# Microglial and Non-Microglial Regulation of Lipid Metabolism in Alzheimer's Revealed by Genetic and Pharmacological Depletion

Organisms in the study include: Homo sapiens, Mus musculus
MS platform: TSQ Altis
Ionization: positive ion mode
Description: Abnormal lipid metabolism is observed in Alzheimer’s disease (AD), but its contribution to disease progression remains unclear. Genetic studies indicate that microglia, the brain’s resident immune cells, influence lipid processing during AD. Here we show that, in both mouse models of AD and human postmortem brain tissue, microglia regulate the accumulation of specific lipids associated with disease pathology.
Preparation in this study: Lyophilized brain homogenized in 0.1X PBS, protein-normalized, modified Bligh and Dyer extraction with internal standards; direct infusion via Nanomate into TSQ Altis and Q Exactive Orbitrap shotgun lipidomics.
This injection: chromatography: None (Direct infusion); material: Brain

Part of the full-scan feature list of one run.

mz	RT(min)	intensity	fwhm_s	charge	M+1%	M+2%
677.7	5.16	1.8e5	18	-	-	-
928.1	5.16	1.5e5	6	-	-	-
990.0	5.16	1.4e5	10	-	-	-
745.6	5.18	2.4e5	8	-	-	-
825.8	5.18	2.1e5	7	-	-	-
686.6	5.18	1.9e5	4	-	-	-
634.0	5.18	1.6e5	10	-	-	-
889.8	5.18	1.5e5	6	-	-	-
994.7	5.18	1.5e5	9	-	-	-
949.4	5.18	1.3e5	11	-	-	-
734.6	5.19	3.4e5	11	-	-	-
884.3	5.19	3.2e5	10	-	-	-
622.8	5.19	2.6e5	7	-	-	-
699.5	5.19	2.1e5	5	-	-	-
953.7	5.19	1.3e5	12	-	-	-
856.3	5.20	3.1e5	256	-	-	-
853.8	5.20	2.5e5	9	-	-	-
645.1	5.20	2.5e5	19	-	-	-
860.2	5.20	2.2e5	9	1	73	-
902.9	5.20	1.8e5	6	-	-	-
985.9	5.20	1.8e5	14	-	-	-
778.1	5.22	3.0e5	10	-	-	-
861.7	5.22	2.1e5	14	-	-	-
622.0	5.22	2.0e5	18	-	-	-
964.8	5.22	1.6e5	10	-	-	-
690.1	5.23	2.0e5	18	-	-	-
602.1	5.23	2.0e5	11	-	-	-
867.0	5.23	1.8e5	10	-	-	-
984.2	5.23	1.5e5	12	-	-	-
971.5	5.23	1.4e5	17	-	-	-
647.5	5.24	3.3e5	17	-	-	-
659.3	5.24	2.6e5	20	-	-	-
830.0	5.24	1.9e5	7	-	-	-
891.0	5.24	1.8e5	4	-	-	-
934.1	5.24	1.0e5	10	-	-	-
879.5	5.26	2.8e5	21	-	-	-
807.8	5.26	2.6e5	5	-	-	-
860.6	5.26	1.9e5	6	-	-	-
856.9	5.26	1.8e5	13	-	-	-
646.6	5.26	1.7e5	8	-	-	-
761.1	5.26	1.7e5	6	-	-	-
961.0	5.26	1.6e5	13	-	-	-
630.0	5.26	1.6e5	3	-	-	-
963.0	5.26	1.6e5	13	-	-	-
977.7	5.26	1.6e5	10	-	-	-
780.9	5.27	2.9e5	10	-	-	-
640.0	5.27	2.0e5	6	-	-	-
732.9	5.27	1.9e5	8	-	-	-
899.0	5.27	1.4e5	9	-	-	-
859.0	5.27	1.3e5	7	-	-	-
837.6	5.28	2.6e5	6	-	-	-
620.1	5.28	2.5e5	14	-	-	-
940.3	5.28	2.1e5	51	-	-	-
732.4	5.28	2.1e5	20	-	-	-
878.3	5.28	1.9e5	9	-	-	-
922.8	5.28	1.8e5	9	-	-	-
933.2	5.28	1.5e5	6	-	-	-
994.0	5.28	1.5e5	24	-	-	-
952.9	5.28	1.3e5	9	-	-	-
988.7	5.28	1.3e5	10	-	-	-
980.8	5.28	1.2e5	8	-	-	-
603.5	5.30	2.9e5	18	-	-	-
747.1	5.30	2.5e5	6	-	-	-
892.7	5.30	2.2e5	13	-	-	-
718.9	5.30	2.1e5	22	-	-	-
761.9	5.30	2.0e5	10	-	-	-
944.1	5.30	2.0e5	10	-	-	-
864.8	5.30	1.9e5	15	-	-	-
928.4	5.30	1.8e5	10	-	-	-
904.9	5.30	1.1e5	10	-	-	-
959.8	5.31	2.7e5	15	-	-	-
684.1	5.31	1.9e5	8	-	-	-
990.7	5.31	1.5e5	10	-	-	-
617.9	5.32	2.5e5	26	-	-	-
721.2	5.32	2.1e5	24	-	-	-
920.9	5.32	2.1e5	5	-	-	-
728.2	5.32	2.0e5	21	-	-	-
613.8	5.32	1.9e5	6	-	-	-
977.9	5.32	1.9e5	5	-	-	-
975.6	5.32	1.8e5	9	-	-	-
898.2	5.32	1.5e5	10	-	-	-
979.5	5.32	1.3e5	19	-	-	-
880.8	5.34	2.3e5	9	-	-	-
634.0	5.34	2.0e5	7	-	-	-
624.0	5.34	1.9e5	9	-	-	-
906.2	5.34	1.9e5	7	-	-	-
964.3	5.34	1.8e5	23	-	-	-
987.5	5.34	1.8e5	17	-	-	-
962.2	5.34	1.5e5	9	-	-	-
845.9	5.34	1.5e5	12	-	-	-
969.1	5.34	1.4e5	17	1	72	-
648.7	5.35	2.6e5	18	-	-	-
649.5	5.35	2.2e5	14	-	-	-
966.0	5.35	1.9e5	14	-	-	-
643.8	5.35	1.9e5	10	-	-	-
913.3	5.35	1.9e5	4	-	-	-
939.8	5.35	1.5e5	7	-	-	-
977.4	5.35	1.5e5	18	-	-	-
997.8	5.35	1.5e5	7	-	-	-
870.3	5.36	2.1e5	22	-	-	-
